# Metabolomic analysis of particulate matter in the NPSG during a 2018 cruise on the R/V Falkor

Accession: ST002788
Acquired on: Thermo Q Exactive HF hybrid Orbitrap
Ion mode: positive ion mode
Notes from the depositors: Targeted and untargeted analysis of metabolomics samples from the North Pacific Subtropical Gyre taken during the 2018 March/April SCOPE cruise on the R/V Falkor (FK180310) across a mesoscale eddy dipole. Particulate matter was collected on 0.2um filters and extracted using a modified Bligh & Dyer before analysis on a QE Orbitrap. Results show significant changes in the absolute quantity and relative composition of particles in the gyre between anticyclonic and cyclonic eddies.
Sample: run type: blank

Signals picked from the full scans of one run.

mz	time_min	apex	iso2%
602.017	9.70	6.3e4	-
192.138	9.70	4.6e4	-
163.133	9.70	4.1e4	-
252.940	9.70	3.6e4	-
122.071	9.72	1.8e5	-
176.128	9.72	7.6e4	-
148.061	9.72	7.4e4	-
266.930	9.72	3.7e4	-
716.025	9.73	6.8e4	-
167.958	9.73	6.5e4	-
288.180	9.73	4.0e4	-
167.154	9.75	3.9e4	-
313.883	9.75	3.1e4	-
299.909	9.76	5.0e4	-
279.903	9.76	3.7e4	-
205.986	9.78	2.4e5	-
101.108	9.78	1.5e5	-
718.021	9.78	6.7e4	-
368.496	9.78	5.1e4	-
73.035	9.78	5.1e4	-
392.287	9.78	4.7e4	-
295.928	9.78	3.7e4	-
130.098	9.79	1.1e5	-
88.064	9.79	1.0e5	-
310.550	9.79	9.6e4	-
314.544	9.79	4.8e4	-
343.005	9.79	4.5e4	-
90.061	9.79	4.2e4	-
140.107	9.79	3.8e4	-
91.543	9.81	1.3e5	-
169.072	9.81	9.5e4	-
184.144	9.81	5.4e4	-
153.986	9.81	4.5e4	-
170.951	9.81	4.3e4	-
196.067	9.81	3.8e4	-
232.119	9.81	3.7e4	-
202.180	9.81	3.4e4	-
228.196	9.81	3.2e4	-
174.988	9.82	2.6e5	-
182.970	9.82	1.2e5	-
204.123	9.82	3.8e4	-
874.073	9.84	2.4e5	-
168.954	9.84	2.2e5	-
341.045	9.84	1.5e5	-
172.007	9.84	1.4e5	-
232.044	9.84	1.2e5	-
610.055	9.84	7.2e4	-
86.097	9.84	5.7e4	-
186.965	9.84	5.5e4	-
234.989	9.84	5.2e4	-
345.003	9.84	3.9e4	-
417.555	9.86	1.7e5	-
230.047	9.86	9.5e4	-
217.963	9.86	8.7e4	-
763.023	9.86	5.5e4	-
367.497	9.86	5.0e4	-
495.063	9.87	2.8e5	-
418.553	9.87	2.6e5	-
606.061	9.87	2.5e5	-
419.552	9.87	2.4e5	-
181.986	9.87	2.3e5	-
723.052	9.87	1.9e5	-
170.010	9.87	1.7e5	-
608.058	9.87	1.7e5	-
505.048	9.87	1.4e5	-
664.058	9.87	1.3e5	-
712.568	9.87	1.3e5	-
549.065	9.87	1.3e5	-
452.045	9.87	1.2e5	-
184.967	9.87	1.1e5	-
219.960	9.87	1.1e5	-
553.558	9.87	1.0e5	-
708.073	9.87	1.0e5	-
443.057	9.87	9.8e4	-
473.554	9.87	9.5e4	-
449.048	9.87	9.3e4	-
601.018	9.87	7.1e4	-
221.957	9.87	6.6e4	-
199.014	9.87	6.1e4	-
234.041	9.87	5.7e4	-
105.091	9.87	5.0e4	-
548.066	9.87	4.8e4	-
578.562	9.87	4.6e4	-
422.547	9.87	4.1e4	-
869.079	9.87	3.3e4	-
136.076	9.87	3.1e4	-
447.051	9.89	2.8e5	-
183.983	9.89	2.5e5	-
662.061	9.89	2.5e5	-
103.051	9.89	1.8e5	-
365.550	9.89	1.3e5	-
552.559	9.89	9.1e4	-
600.019	9.89	8.6e4	-
141.000	9.89	8.6e4	-
172.144	9.89	8.4e4	-
144.113	9.89	7.4e4	-
878.066	9.89	6.4e4	-
236.987	9.89	6.2e4	-
716.562	9.89	6.1e4	-
360.507	9.89	5.5e4	-
550.562	9.89	5.4e4	-
526.557	9.89	4.4e4	-
710.570	9.89	4.4e4	-
309.551	9.89	4.1e4	-
603.015	9.89	4.0e4	-
270.915	9.89	3.5e4	-
99.092	9.89	3.5e4	-
105.070	9.89	3.1e4	-
339.048	9.90	2.8e5	-
227.318	9.90	3.6e4	-
366.549	9.92	1.2e5	-
134.118	9.92	8.3e4	-
498.057	9.92	6.5e4	-
359.508	9.92	6.3e4	-
138.103	9.92	4.0e4	-
135.965	9.92	3.3e4	-
875.071	9.93	2.0e5	-
871.077	9.93	1.6e5	-
421.549	9.93	1.0e5	-
416.556	9.93	7.7e4	-
558.051	9.93	6.5e4	-
821.069	9.93	5.8e4	-
238.984	9.93	3.8e4	-
579.559	9.93	3.4e4	-
127.087	9.95	2.6e5	-
873.075	9.95	2.6e5	-
445.055	9.95	2.6e5	-
344.041	9.95	2.4e5	-
609.057	9.95	2.2e5	-
114.559	9.95	2.0e5	-
603.065	9.95	1.7e5	-
252.144	9.95	1.6e5	-
337.051	9.95	1.6e5	-
289.041	9.95	1.6e5	-
211.984	9.95	1.6e5	-
420.550	9.95	1.5e5	-
312.547	9.95	1.4e5	-
311.548	9.95	1.3e5	-
397.044	9.95	1.3e5	-
364.552	9.95	1.2e5	-
472.555	9.95	1.2e5	-
392.051	9.95	1.2e5	-
713.566	9.95	1.1e5	-
554.557	9.95	8.5e4	-
611.054	9.95	7.9e4	-
870.079	9.95	7.8e4	-
760.028	9.95	7.7e4	-
599.022	9.95	7.5e4	-
157.170	9.95	7.5e4	-
762.025	9.95	7.1e4	-
470.558	9.95	7.1e4	-
654.072	9.95	7.0e4	-
363.553	9.95	6.7e4	-
759.029	9.95	6.1e4	-
722.051	9.95	5.6e4	-
555.554	9.95	5.5e4	-
819.072	9.95	5.0e4	-
390.054	9.95	4.6e4	-
343.042	9.95	3.7e4	-
507.045	9.95	3.6e4	-
872.574	9.95	3.3e4	-
656.069	9.96	1.9e5	-
111.039	9.96	1.7e5	-
185.981	9.96	1.2e5	-
313.545	9.96	1.1e5	-
394.048	9.96	8.6e4	-
551.561	9.96	8.1e4	-
367.547	9.96	6.9e4	-
666.054	9.96	5.3e4	-
525.558	9.96	5.2e4	-
368.546	9.96	4.9e4	-
194.070	9.96	4.3e4	-
556.553	9.96	4.2e4	-
764.021	9.96	3.6e4	-
247.166	9.96	3.4e4	-
872.076	9.98	1.7e5	-
71.038	9.98	1.2e5	-
126.103	9.98	8.8e4	-
130.980	9.98	7.7e4	-
471.557	9.98	7.4e4	-
500.054	9.98	6.9e4	-
200.001	9.98	6.1e4	-
83.039	9.98	4.7e4	-
601.069	9.98	4.2e4	-
366.499	9.98	4.0e4	-
604.064	9.99	1.3e5	-
151.087	9.99	1.1e5	-
877.069	9.99	9.7e4	-
170.140	9.99	9.4e4	-
114.103	9.99	8.7e4	-
720.019	9.99	7.7e4	-
85.077	9.99	5.7e4	-
158.975	9.99	5.3e4	-
88.087	9.99	4.8e4	-
153.113	9.99	4.5e4	-
74.033	9.99	4.2e4	-
171.124	9.99	3.4e4	-
876.568	9.99	3.1e4	-
103.087	10.01	2.2e5	-
73.077	10.01	1.1e5	-
112.087	10.01	6.4e4	-
157.978	10.01	4.6e4	-
725.049	10.01	3.5e4	-
130.098	10.03	2.5e5	-
200.008	10.03	2.5e5	-
124.087	10.03	2.3e5	-
714.565	10.03	8.7e4	-
761.026	10.03	8.2e4	-
76.076	10.03	7.0e4	-
104.050	10.03	4.6e4	-
174.004	10.03	4.0e4	-
758.031	10.03	3.6e4	-
227.319	10.03	3.4e4	-
207.983	10.04	2.6e5	-
128.118	10.04	1.0e5	-
180.105	10.04	8.0e4	-
711.569	10.04	7.8e4	-
188.968	10.04	6.4e4	-
598.022	10.04	5.4e4	-
199.180	10.04	5.1e4	-
358.510	10.04	5.1e4	-
121.076	10.04	4.7e4	-
184.984	10.04	3.6e4	-
209.981	10.06	1.1e5	-
165.961	10.07	7.4e4	-
139.098	10.07	4.1e4	-
86.072	10.09	1.6e5	-
128.983	10.09	9.4e4	-
176.992	10.09	8.8e4	-
146.994	10.09	3.5e4	-
160.977	10.09	3.4e4	-
179.074	10.10	2.6e5	-
60.058	10.10	9.7e4	-
158.033	10.10	3.3e4	-
174.995	10.13	2.5e5	-
293.922	10.13	1.6e5	-
245.113	10.13	8.9e4	-
303.903	10.13	6.8e4	-
127.098	10.13	6.5e4	-
99.532	10.13	5.4e4	-
299.909	10.13	4.9e4	-
117.055	10.13	3.5e4	-
270.914	10.13	3.3e4	-
209.987	10.15	2.6e5	-
265.929	10.15	1.7e5	64
252.904	10.15	1.7e5	-
236.926	10.15	1.3e5	-
133.968	10.15	1.0e5	-
254.901	10.15	8.6e4	-
264.916	10.15	8.5e4	-
295.928	10.15	6.7e4	-
384.853	10.15	5.8e4	-
381.855	10.15	5.0e4	-
248.903	10.15	4.9e4	-
279.903	10.15	4.8e4	-
479.772	10.15	4.7e4	-
213.981	10.15	4.3e4	-
159.936	10.15	4.2e4	-
246.906	10.15	4.2e4	-
253.953	10.15	4.0e4	-
315.880	10.15	3.6e4	-
192.138	10.15	3.1e4	-
117.955	10.16	2.2e5	-
170.958	10.16	2.2e5	-
234.929	10.16	9.7e4	-
301.906	10.16	8.6e4	-
186.971	10.16	7.8e4	-
163.012	10.16	6.4e4	-
174.011	10.16	6.0e4	-
157.987	10.16	5.5e4	-
342.826	10.16	4.5e4	-
238.968	10.16	3.7e4	-
185.031	10.18	1.4e5	-
277.953	10.18	1.3e5	48
383.852	10.18	1.3e5	-
385.849	10.18	1.2e5	61
266.913	10.18	1.2e5	-
275.956	10.18	1.1e5	-
293.931	10.18	1.0e5	-
263.932	10.18	1.0e5	-
268.910	10.18	7.6e4	-
132.984	10.18	7.0e4	-
238.923	10.18	6.4e4	-
277.906	10.18	5.5e4	-
254.937	10.18	5.3e4	-
120.066	10.18	4.9e4	-
172.955	10.18	4.6e4	-
313.883	10.18	4.4e4	-
252.940	10.18	4.3e4	-
395.829	10.18	3.3e4	-
117.991	10.19	2.9e5	-
250.907	10.19	1.8e5	-
160.017	10.19	1.4e5	-
119.988	10.19	1.1e5	-
234.974	10.19	9.0e4	-
401.827	10.19	5.0e4	-
292.888	10.19	4.8e4	-
161.033	10.19	4.0e4	-
241.930	10.19	3.6e4	-
145.001	10.21	1.8e5	-
294.885	10.21	8.6e4	-
296.882	10.21	5.2e4	-
136.001	10.21	3.5e4	-
236.971	10.22	8.1e4	-
220.957	10.22	5.4e4	-
216.963	10.24	2.1e5	-
257.989	10.24	2.0e5	92
218.960	10.24	1.7e5	-
157.970	10.24	1.4e5	-
232.940	10.24	8.5e4	-
102.128	10.24	8.2e4	-
274.954	10.24	6.8e4	-
244.984	10.24	6.7e4	-
234.937	10.24	6.5e4	-
95.049	10.24	5.5e4	-
261.984	10.24	5.4e4	-
177.978	10.24	3.8e4	-
199.997	10.25	1.9e5	-
214.975	10.25	1.7e5	-
242.020	10.25	1.6e5	-
242.987	10.25	1.5e5	-
111.069	10.25	1.5e5	-
217.007	10.25	1.2e5	-
256.987	10.25	1.2e5	-
258.984	10.25	8.7e4	-
216.972	10.25	8.7e4	-
175.981	10.25	8.3e4	-
173.948	10.25	8.2e4	-
219.005	10.25	7.5e4	-
286.976	10.25	7.4e4	-
276.951	10.25	7.0e4	-
159.968	10.25	6.4e4	-
241.004	10.25	5.7e4	-
288.974	10.25	4.8e4	-
108.081	10.25	3.8e4	-
152.047	10.25	3.2e4	-
90.055	10.27	1.6e5	-
343.054	10.27	4.8e4	-
151.148	10.28	3.8e4	-
137.060	10.28	3.8e4	-
88.087	10.28	3.7e4	-
85.065	10.28	3.1e4	-
139.972	10.30	3.8e4	-
306.155	10.30	3.2e4	-
197.096	10.32	1.3e5	-
167.071	10.32	5.8e4	-
353.981	10.32	4.2e4	-
255.087	10.32	4.0e4	-
227.317	10.32	3.9e4	-
97.040	10.32	3.9e4	-
229.107	10.32	3.6e4	-
127.075	10.33	1.4e5	-
352.980	10.33	1.0e5	-
151.062	10.33	5.8e4	-
168.102	10.33	5.1e4	-
456.959	10.33	4.7e4	-
129.066	10.33	4.2e4	-
147.113	10.33	4.1e4	-
273.133	10.33	4.1e4	-
135.102	10.33	4.1e4	-
114.103	10.33	3.7e4	-
332.207	10.33	3.5e4	-
320.170	10.33	3.5e4	-
99.081	10.35	8.1e4	-
257.102	10.35	4.3e4	-
72.045	10.35	3.6e4	-
503.912	10.36	5.4e4	-
104.908	10.36	4.0e4	-
280.999	10.36	3.3e4	-
294.154	10.38	3.3e4	-
60.058	10.39	6.5e4	-
99.532	10.39	5.2e4	-
137.984	10.39	3.1e4	-
156.077	10.41	1.7e5	-
210.112	10.41	3.6e4	-
193.053	10.42	2.9e5	-
158.077	10.42	9.1e4	-
308.990	10.42	8.4e4	-
264.144	10.42	6.8e4	-
180.102	10.42	5.0e4	-
499.952	10.42	4.4e4	-
247.167	10.42	3.9e4	-
163.112	10.42	3.2e4	-
126.041	10.44	3.0e5	-
98.978	10.44	5.9e4	-
218.003	10.44	5.5e4	-
112.086	10.44	4.0e4	-
83.050	10.44	4.0e4	-
199.181	10.44	3.9e4	-
139.087	10.44	3.6e4	-
191.957	10.44	3.4e4	-
65.012	10.45	3.5e4	-
63.058	10.45	3.1e4	-
131.118	10.47	1.3e5	-
126.035	10.47	6.6e4	-
266.160	10.47	4.2e4	-
172.097	10.47	4.1e4	-
108.081	10.47	3.4e4	-
278.211	10.47	3.4e4	-
98.097	10.47	3.4e4	-
